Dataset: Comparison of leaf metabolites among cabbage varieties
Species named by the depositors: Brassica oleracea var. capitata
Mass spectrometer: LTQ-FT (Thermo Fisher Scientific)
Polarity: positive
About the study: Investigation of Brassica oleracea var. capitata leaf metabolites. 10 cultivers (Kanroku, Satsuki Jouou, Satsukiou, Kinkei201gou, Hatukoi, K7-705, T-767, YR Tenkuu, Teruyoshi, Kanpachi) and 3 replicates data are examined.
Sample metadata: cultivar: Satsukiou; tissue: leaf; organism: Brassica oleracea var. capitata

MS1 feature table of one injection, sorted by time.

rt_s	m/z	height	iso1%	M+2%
2891	803.562	6.4e3	-	-
2895	609.269	1.9e4	-	-
2895	345.282	1.6e4	-	-
2895	235.188	6.0e3	-	-
2897	718.574	3.3e4	-	-
2897	376.021	1.6e4	-	-
2897	540.928	6.6e3	-	-
2899	716.534	3.5e4	-	-
2899	382.029	3.4e4	-	-
2902	381.035	4.6e4	-	-
2904	609.238	1.1e4	-	-
2904	702.477	6.7e3	-	-
2906	716.553	1.9e4	38	-
2908	380.026	2.0e4	-	-
2908	379.029	1.7e4	-	-
2908	1495.775	1.6e4	-	-
2908	717.537	1.6e4	-	-
2908	1134.748	1.2e4	-	-
2908	1316.742	1.1e4	-	-
2908	608.267	1.0e4	-	-
2908	724.457	6.1e3	-	-
2910	1324.840	1.8e4	68	-
2910	1119.657	1.2e4	-	-
2910	711.483	6.2e3	-	-
2912	308.000	3.5e4	-	-
2912	327.271	2.4e4	-	-
2912	716.598	1.5e4	57	-
2912	738.550	1.3e4	-	-
2912	1432.127	9.9e3	-	-
2912	1118.795	7.2e3	-	-
2912	235.169	6.0e3	-	-
2914	698.448	1.9e4	-	-
2914	716.510	1.2e4	-	-
2914	223.511	1.0e4	-	-
2914	1119.766	8.4e3	-	-
2914	1426.044	8.3e3	-	-
2918	693.421	1.9e4	-	-
2918	599.503	1.3e4	-	-
2918	710.449	1.3e4	-	-
2918	811.377	1.0e4	-	-
2918	540.593	9.2e3	-	-
2918	828.576	8.1e3	-	-
2918	493.102	4.9e3	-	-
2920	716.553	2.0e4	-	-
2920	708.438	7.4e3	-	-
2920	1083.614	5.8e3	-	-
2922	664.491	1.7e4	-	-
2922	235.186	1.1e4	-	-
2922	352.259	9.2e3	-	-
2922	480.156	7.4e3	-	-
2922	628.173	6.8e3	-	-
2924	724.509	9.7e3	-	-
2924	1125.761	9.2e3	-	-
2924	711.465	7.4e3	-	-
2924	810.956	7.3e3	-	-
2924	710.470	5.5e3	-	-
2926	266.232	2.0e4	-	-
2928	726.378	7.0e3	-	-
2930	308.000	3.5e4	-	-
2930	309.997	2.6e4	-	-
2930	541.281	2.0e4	-	-
2930	812.518	1.2e4	-	-
2930	810.436	1.1e4	-	-
2930	726.474	7.3e3	-	-
2932	376.022	1.9e4	-	-
2932	1104.704	1.2e4	-	-
2932	709.454	9.7e3	-	-
2933	811.902	9.6e3	-	-
2933	379.047	9.5e3	-	-
2935	725.476	1.0e4	-	-
2935	640.287	6.4e3	-	-
2937	726.524	1.2e4	-	-
2937	1102.638	9.2e3	-	-
2937	1107.676	9.1e3	-	-
2937	694.452	7.7e3	-	-
2937	728.511	6.9e3	-	-
2939	545.944	1.0e4	-	-
2939	382.036	8.6e3	-	-
2939	727.494	8.3e3	-	-
2939	1134.744	8.1e3	-	-
2941	236.179	1.6e4	-	-
2941	1101.768	1.3e4	-	-
2941	1139.575	1.3e4	-	-
2941	724.460	8.5e3	-	-
2941	376.056	5.5e3	-	-
2941	714.478	5.5e3	-	-
2943	1220.781	1.2e4	-	-
2943	612.208	9.6e3	-	-
2943	697.480	6.9e3	-	-
2945	493.117	3.2e4	-	-
2945	726.325	1.3e4	-	-
2945	345.282	1.2e4	-	-
2947	235.165	1.3e4	-	-
2949	641.271	1.2e4	-	-
2949	1119.768	9.7e3	-	-
2949	703.213	8.3e3	-	-
2949	599.504	7.6e3	-	-
2951	266.232	1.6e4	-	-
2951	1124.537	9.3e3	-	-
2951	810.939	8.4e3	-	-
2951	727.332	6.3e3	-	-
2951	469.336	4.5e3	-	-
2953	726.469	8.5e3	-	-
2953	1140.698	7.9e3	-	-
2953	726.392	7.3e3	-	-
2955	236.186	1.5e4	-	-
2955	1146.752	9.2e3	-	-
2955	430.371	8.4e3	-	-
2957	376.022	2.1e4	-	-
2957	309.997	2.0e4	-	-
2957	1140.591	6.8e3	-	-
2959	1101.616	1.4e4	-	-
2959	724.460	9.7e3	-	-
2961	731.462	1.6e4	-	-
2961	1114.729	7.6e3	-	-
2961	382.038	6.7e3	-	-
2961	1101.557	6.3e3	-	-
2963	327.271	1.9e4	-	-
2963	818.915	1.3e4	-	-
2963	796.521	1.2e4	-	-
2963	1139.583	1.2e4	-	-
2965	380.038	2.6e4	-	-
2965	403.232	2.6e4	-	-
2965	377.047	1.2e4	-	-
2965	307.994	5.4e3	-	-
2967	828.576	1.3e4	-	-
2967	539.628	1.2e4	-	-
2967	1125.726	1.2e4	-	-
2967	574.491	1.1e4	-	-
2969	381.035	4.4e4	-	-
2969	629.194	2.2e4	-	-
2971	308.000	3.1e4	-	-
2971	1140.574	9.7e3	-	-
2971	1120.657	8.0e3	-	-
2973	376.021	2.0e4	-	-
2973	378.018	2.0e4	-	-
2973	541.282	1.9e4	-	-
2973	1138.848	9.8e3	-	-
2975	1124.721	3.2e4	-	-
2975	1118.764	1.4e4	-	-
2975	703.214	1.1e4	-	-
2977	1219.780	2.3e4	-	-
2977	630.191	1.4e4	-	-
2979	764.493	2.5e4	52	-
2979	380.027	2.1e4	-	-
2979	1146.755	8.7e3	-	-
2979	769.471	7.9e3	-	-
2979	727.491	7.3e3	-	-
2979	1124.512	6.9e3	-	-
2981	382.029	3.3e4	-	-
2981	770.490	1.9e4	-	-
2981	1122.534	1.2e4	-	-
2981	1320.775	1.1e4	-	-
2981	1134.747	1.0e4	-	-
2981	249.206	9.7e3	-	-
2981	810.938	9.6e3	-	-
2983	1084.691	2.9e4	44	-
2983	764.515	2.1e4	-	-
2983	827.563	1.4e4	-	-
2983	1184.669	1.3e4	-	-
2983	1220.783	1.2e4	-	-
2983	864.584	1.2e4	-	-
2983	1139.696	1.1e4	77	-
2983	1102.773	8.7e3	-	-
2983	729.447	8.1e3	-	-
2983	610.306	6.0e3	-	-
2985	747.505	4.3e4	61	-
2985	1125.604	1.1e4	-	-
2987	769.487	3.4e4	-	-
2987	382.029	3.2e4	-	-
2987	1355.779	2.3e4	70	44
2987	626.478	1.4e4	-	-
2987	1127.690	1.1e4	-	-
2987	585.429	1.0e4	-	-
2989	826.560	2.4e4	-	-
2989	1184.168	1.8e4	-	-
2989	764.569	7.8e3	-	-
2991	308.000	3.2e4	-	-
2991	824.544	2.4e4	56	-
2991	765.519	1.9e4	-	-
2991	463.131	1.4e4	-	-
2991	1102.629	9.3e3	-	-
2991	1118.795	8.1e3	-	-
2991	708.485	6.2e3	-	-
2992	1218.777	3.1e4	-	-
2992	802.560	1.8e4	-	-
2992	235.185	1.2e4	-	-
2992	1114.844	9.1e3	-	-
2992	608.267	8.6e3	-	-
2992	379.047	8.2e3	-	-
2992	716.523	7.1e3	-	-
2994	1125.617	1.4e4	56	-
2994	1104.687	6.1e3	-	-
2996	376.021	2.1e4	-	-
2996	266.232	1.7e4	-	-
2996	556.442	1.2e4	-	-
2996	599.503	1.1e4	-	-
2996	1124.539	9.7e3	-	-
2996	1036.776	8.8e3	-	-
2996	707.482	7.5e3	-	-
